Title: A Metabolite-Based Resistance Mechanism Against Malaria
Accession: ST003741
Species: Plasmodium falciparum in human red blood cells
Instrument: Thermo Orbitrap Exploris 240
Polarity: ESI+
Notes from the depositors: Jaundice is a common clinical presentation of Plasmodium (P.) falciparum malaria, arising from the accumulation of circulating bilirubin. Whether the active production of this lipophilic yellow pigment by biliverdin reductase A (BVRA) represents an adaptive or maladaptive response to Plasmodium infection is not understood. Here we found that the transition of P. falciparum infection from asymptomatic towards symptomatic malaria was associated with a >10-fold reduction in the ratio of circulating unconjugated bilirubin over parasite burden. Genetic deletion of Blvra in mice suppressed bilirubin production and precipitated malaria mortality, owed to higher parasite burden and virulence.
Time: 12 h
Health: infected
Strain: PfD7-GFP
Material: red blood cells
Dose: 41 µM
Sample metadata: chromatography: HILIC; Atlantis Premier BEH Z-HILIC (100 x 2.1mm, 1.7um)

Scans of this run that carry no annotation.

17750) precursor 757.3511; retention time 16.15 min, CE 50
strong (>30%): 467.1890 476.2495 553.3094 563.3143 650.8005 654.3611 656.3652 749.4360

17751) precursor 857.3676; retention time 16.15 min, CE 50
strong (>30%): 790.4696

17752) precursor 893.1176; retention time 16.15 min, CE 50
strong (>30%): 489.0253 553.3084 654.3508 767.4449 866.4982

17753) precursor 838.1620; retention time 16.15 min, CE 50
strong (>30%): 100.0428 110.0713 120.0806 129.1021 561.8456

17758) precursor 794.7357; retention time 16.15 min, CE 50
strong (>30%): 86.0962 110.0712 154.9957 744.5620

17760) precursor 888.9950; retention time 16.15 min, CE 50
strong (>30%): 110.0712 120.0807 129.1025
medium (5-30%): 155.0824

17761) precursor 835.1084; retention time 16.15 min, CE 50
strong (>30%): 110.0715 120.0809 318.3727 339.3889 428.0366

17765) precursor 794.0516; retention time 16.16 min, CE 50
strong (>30%): 110.0712 129.1023 141.8197 291.8087 317.7292 321.7313

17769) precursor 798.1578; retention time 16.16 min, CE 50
strong (>30%): 765.7770

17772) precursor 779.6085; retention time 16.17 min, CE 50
strong (>30%): 780.0576 854.5242

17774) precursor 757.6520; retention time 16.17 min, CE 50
strong (>30%): 411.6363 467.1887 532.9368 538.2231 553.3093 600.2905 654.3652 749.4407

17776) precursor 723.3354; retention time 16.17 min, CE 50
strong (>30%): 589.3145 672.9338 702.3625

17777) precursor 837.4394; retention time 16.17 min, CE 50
strong (>30%): 110.0714 129.1025
medium (5-30%): 120.0814 349.2256

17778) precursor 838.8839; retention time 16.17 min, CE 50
strong (>30%): 110.0709 129.1025
medium (5-30%): 120.0804 429.7568

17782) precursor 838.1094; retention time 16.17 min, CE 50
strong (>30%): 94.1280 104.8898 110.0713 120.0810 682.2232

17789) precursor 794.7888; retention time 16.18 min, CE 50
strong (>30%): 86.0963 110.0711 183.8357 438.5298 596.9886

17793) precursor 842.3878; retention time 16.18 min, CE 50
strong (>30%): 654.3513 716.0305

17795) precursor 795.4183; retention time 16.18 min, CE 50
strong (>30%): 84.0811 110.0719 110.8870 129.1029 220.9030 601.9763 781.7769

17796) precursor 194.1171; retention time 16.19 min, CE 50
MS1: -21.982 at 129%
strong (>30%): 135.0437 194.1178
medium (5-30%): 58.0652 138.9797

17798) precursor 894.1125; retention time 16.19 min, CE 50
strong (>30%): 524.2466 863.4440

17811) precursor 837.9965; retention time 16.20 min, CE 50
strong (>30%): 110.0714 111.7698 129.1029 228.4115

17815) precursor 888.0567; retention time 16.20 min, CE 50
strong (>30%): 110.0716 129.1024 295.3321 519.5660
medium (5-30%): 101.8559 152.1517

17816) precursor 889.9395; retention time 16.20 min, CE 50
strong (>30%): 406.9837 532.1461 554.2897 626.8350 654.3606 767.4413 840.4644 884.1750

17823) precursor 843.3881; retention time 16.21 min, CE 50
strong (>30%): 622.3369 654.3551 700.9766 705.7078 819.4339 822.4202

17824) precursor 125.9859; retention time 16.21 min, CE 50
strong (>30%): 62.9346 84.9596 108.0447

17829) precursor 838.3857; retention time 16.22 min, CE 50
strong (>30%): 110.0714 120.0803 479.7195 558.3275 800.0919

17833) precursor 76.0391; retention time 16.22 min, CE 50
strong (>30%): 66.2170 76.0392

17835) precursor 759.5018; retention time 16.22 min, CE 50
strong (>30%): 553.3080 607.3502 639.1907 759.5067

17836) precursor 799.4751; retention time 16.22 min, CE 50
strong (>30%): 495.2613 524.2488 553.3073 654.3599 662.3524 771.4199 772.4250 797.0558 799.4720

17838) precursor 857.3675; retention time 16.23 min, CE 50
strong (>30%): 789.9954 817.2047

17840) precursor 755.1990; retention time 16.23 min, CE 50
strong (>30%): 111.9455 135.9428 289.0903 690.4963

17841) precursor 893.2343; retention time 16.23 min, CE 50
strong (>30%): 621.3531 654.3560 749.4424 767.4380 772.4373 828.4506

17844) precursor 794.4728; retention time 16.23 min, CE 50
strong (>30%): 98.7832 110.0712 147.6118 228.4216

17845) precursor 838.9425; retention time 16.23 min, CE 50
strong (>30%): 110.0712 120.0808 129.1023
medium (5-30%): 136.0757

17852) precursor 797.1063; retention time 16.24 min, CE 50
strong (>30%): 467.1841 553.3114 654.3578 767.4380 768.4359
medium (5-30%): 538.2255 637.3282 655.3620 706.4061 772.4249

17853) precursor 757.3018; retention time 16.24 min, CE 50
strong (>30%): 524.2634 553.3149 654.3595 655.3594 755.2119

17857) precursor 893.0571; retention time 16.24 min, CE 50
strong (>30%): 427.7383 479.2801 637.3448 749.4274 750.4329 767.4388 875.9675 877.8405

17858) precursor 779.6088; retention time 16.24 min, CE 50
strong (>30%): 442.8387 444.5943 508.2068 522.1682 582.6369 584.0762 680.2133 687.7004 709.2234

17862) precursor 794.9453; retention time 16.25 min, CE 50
strong (>30%): 101.7871 110.0712 228.4241 454.8537

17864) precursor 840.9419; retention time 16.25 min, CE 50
strong (>30%): 467.1855 553.3127 637.3420 654.3578 749.4420 767.4435 768.4438 772.9233 820.4845
medium (5-30%): 656.3643

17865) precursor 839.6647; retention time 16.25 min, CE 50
strong (>30%): 110.0711 120.0809
medium (5-30%): 129.1022 399.9182

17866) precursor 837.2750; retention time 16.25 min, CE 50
strong (>30%): 110.0714 120.0809

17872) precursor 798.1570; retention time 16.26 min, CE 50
strong (>30%): 530.6730 564.2759

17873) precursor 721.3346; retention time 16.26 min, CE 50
strong (>30%): 658.4597

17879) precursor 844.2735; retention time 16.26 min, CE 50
strong (>30%): 400.1647 654.3595 691.3643 749.4415 844.2773

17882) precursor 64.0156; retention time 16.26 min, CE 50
strong (>30%): 44.4578 46.3688

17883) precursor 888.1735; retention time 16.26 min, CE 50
strong (>30%): 110.0714 120.0808 129.1020
medium (5-30%): 107.0086 118.9871 283.9095

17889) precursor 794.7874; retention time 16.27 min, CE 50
strong (>30%): 110.0711 131.8293 212.7787 506.6874 666.2565 728.0769 744.0983

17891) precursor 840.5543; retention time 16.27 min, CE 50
strong (>30%): 404.8036 524.2360 546.2701 632.3508 654.3604 750.3981 767.4407 772.4110 772.9371 789.8146

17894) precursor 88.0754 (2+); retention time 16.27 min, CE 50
strong (>30%): 70.0649 88.0756
medium (5-30%): 43.0178 48.7467 49.5270 71.0491 141.6462 153.1532

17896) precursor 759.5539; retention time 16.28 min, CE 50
strong (>30%): 538.2255 600.9799 706.0812

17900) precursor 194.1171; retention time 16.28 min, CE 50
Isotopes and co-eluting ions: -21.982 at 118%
strong (>30%): 58.0650 135.0443 194.1174
medium (5-30%): 74.9668 107.0493

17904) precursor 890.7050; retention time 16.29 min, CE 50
strong (>30%): 553.3083 654.3517 749.4463 767.4425 768.4441 813.4255 820.4831 866.5007
medium (5-30%): 400.1602 655.3625

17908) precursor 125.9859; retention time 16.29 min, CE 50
strong (>30%): 41.9336 58.0348 108.0443

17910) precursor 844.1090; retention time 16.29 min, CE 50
strong (>30%): 553.3232 654.3605 656.3758 749.4415 767.4561 839.1974 839.4429

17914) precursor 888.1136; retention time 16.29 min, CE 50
strong (>30%): 110.0714 120.0804 129.1022
medium (5-30%): 123.1281

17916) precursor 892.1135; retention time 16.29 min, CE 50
strong (>30%): 654.3554 767.4356 885.4146

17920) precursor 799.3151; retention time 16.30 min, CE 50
strong (>30%): 445.2076 553.3133 638.3157 654.3621 767.4417

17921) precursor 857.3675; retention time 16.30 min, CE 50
strong (>30%): 887.9437 913.9115 1064.8386 1117.5930 1406.3704 2151.8098 5912.3101 5916.6538

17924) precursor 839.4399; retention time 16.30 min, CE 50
strong (>30%): 110.0711 129.1017
medium (5-30%): 120.0809 403.7530

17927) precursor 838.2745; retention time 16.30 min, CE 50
strong (>30%): 110.0715
medium (5-30%): 188.0564 228.4218 247.3325 266.7079

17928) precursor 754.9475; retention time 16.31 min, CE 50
strong (>30%): 228.4151 283.0974 736.7953

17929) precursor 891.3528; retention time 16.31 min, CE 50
strong (>30%): 412.2217 553.3058 637.3166 654.3591 656.3683 749.4444 767.4354 768.4461 773.4202 866.5024

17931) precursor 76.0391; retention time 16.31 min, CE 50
strong (>30%): 51.2646 58.3721 60.1644 76.0394

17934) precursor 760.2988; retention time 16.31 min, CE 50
strong (>30%): 1405.8059 2103.1541 2201.2639

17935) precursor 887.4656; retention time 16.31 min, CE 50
strong (>30%): 110.0713 129.1023
medium (5-30%): 179.1265 461.4569 555.1186 559.3071

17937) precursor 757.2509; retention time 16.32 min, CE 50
strong (>30%): 405.2194 421.0893 457.4878 476.2706 546.2648 553.3138 637.3307 654.3563 655.3636 735.1491

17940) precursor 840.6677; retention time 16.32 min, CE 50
strong (>30%): 467.1888 553.3107 654.3585 693.3820 726.3935 750.4316 767.4390 772.4230 773.4439 837.3766

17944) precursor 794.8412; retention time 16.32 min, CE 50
strong (>30%): 84.0807 110.0711 129.1030 234.2940

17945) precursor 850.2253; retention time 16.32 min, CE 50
strong (>30%): 637.8798 767.4510 846.9571

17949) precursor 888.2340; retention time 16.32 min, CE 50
strong (>30%): 110.0711 120.0812 129.1020
medium (5-30%): 126.9431 135.0100 301.3527

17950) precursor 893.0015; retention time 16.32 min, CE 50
strong (>30%): 553.3109 654.3611 767.4444 768.4622 808.4383 867.5013 890.4846

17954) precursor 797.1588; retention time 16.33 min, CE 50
strong (>30%): 553.3079 654.3601 655.3643 767.4436 768.4405 772.4184 773.4322
medium (5-30%): 538.2280 693.3902 760.1543

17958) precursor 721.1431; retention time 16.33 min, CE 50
strong (>30%): 482.4207 492.2029 493.2591 589.9364

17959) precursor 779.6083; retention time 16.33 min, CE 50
strong (>30%): 559.6745

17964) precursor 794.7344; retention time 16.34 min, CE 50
strong (>30%): 86.0964 110.0708 292.7663 429.7053 682.5413

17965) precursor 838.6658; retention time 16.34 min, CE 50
strong (>30%): 962.2618 2408.9121 3305.8394

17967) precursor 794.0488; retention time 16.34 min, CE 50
strong (>30%): 84.0807 86.9677 110.0713 120.0819 134.0326 199.7667 370.7156 685.9396

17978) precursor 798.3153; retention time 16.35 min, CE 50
strong (>30%): 654.3568 712.0450

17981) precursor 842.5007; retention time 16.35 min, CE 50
strong (>30%): 553.3089 598.3220 687.3606 749.4337 759.5132

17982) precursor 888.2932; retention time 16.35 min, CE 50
strong (>30%): 110.0710 120.0807
medium (5-30%): 162.1370 320.2370

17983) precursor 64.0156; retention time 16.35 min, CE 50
strong (>30%): 42.6004 45.0373

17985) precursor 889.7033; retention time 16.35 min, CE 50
strong (>30%): 907.2152 2021.1106 2491.7139

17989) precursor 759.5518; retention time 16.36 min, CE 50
strong (>30%): 561.2357 654.3570

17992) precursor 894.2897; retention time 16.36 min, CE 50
strong (>30%): 649.4914 654.3655 730.3829 767.4487

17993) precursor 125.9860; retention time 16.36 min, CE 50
strong (>30%): 44.2982 78.6799 84.9600 108.0448

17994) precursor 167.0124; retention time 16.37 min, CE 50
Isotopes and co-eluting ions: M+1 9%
strong (>30%): 84.9596
medium (5-30%): 43.0079 44.8661 48.8880 115.6366 116.8179

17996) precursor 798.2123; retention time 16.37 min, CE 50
strong (>30%): 422.2058 506.0432 543.7571 553.3085 595.5806 645.2935 654.3588 712.2211 781.0204 789.9434

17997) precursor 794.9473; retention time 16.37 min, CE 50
strong (>30%): 110.0712 118.2207 218.4375 493.3777 530.6291

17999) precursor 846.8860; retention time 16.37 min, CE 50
strong (>30%): 768.4410 823.4986

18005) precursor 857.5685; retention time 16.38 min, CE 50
strong (>30%): 405.6925 661.9005 726.4366 790.4781

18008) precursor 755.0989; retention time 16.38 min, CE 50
strong (>30%): 298.8710 395.4024 420.3951 553.6497

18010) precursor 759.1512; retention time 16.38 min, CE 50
strong (>30%): 726.3957

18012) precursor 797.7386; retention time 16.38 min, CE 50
strong (>30%): 445.2078 496.2459 524.2439 553.3110 566.2910 654.3590 749.4391 767.4390 769.4450 794.4063

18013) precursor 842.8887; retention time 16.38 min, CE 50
strong (>30%): 636.8352 681.7792

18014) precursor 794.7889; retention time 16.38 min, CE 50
strong (>30%): 84.0810 110.0714 228.4380 609.7299

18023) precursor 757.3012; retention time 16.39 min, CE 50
strong (>30%): 427.7434 467.1946 538.2242 607.3688 654.3580 747.2305

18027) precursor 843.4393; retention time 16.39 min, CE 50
strong (>30%): 651.8823 654.3578 767.4391 772.9097 820.4908 831.7847

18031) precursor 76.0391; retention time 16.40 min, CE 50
strong (>30%): 76.0393 76.0756

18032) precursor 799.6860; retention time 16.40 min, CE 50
strong (>30%): 417.2149 554.2933 664.3480 767.4361
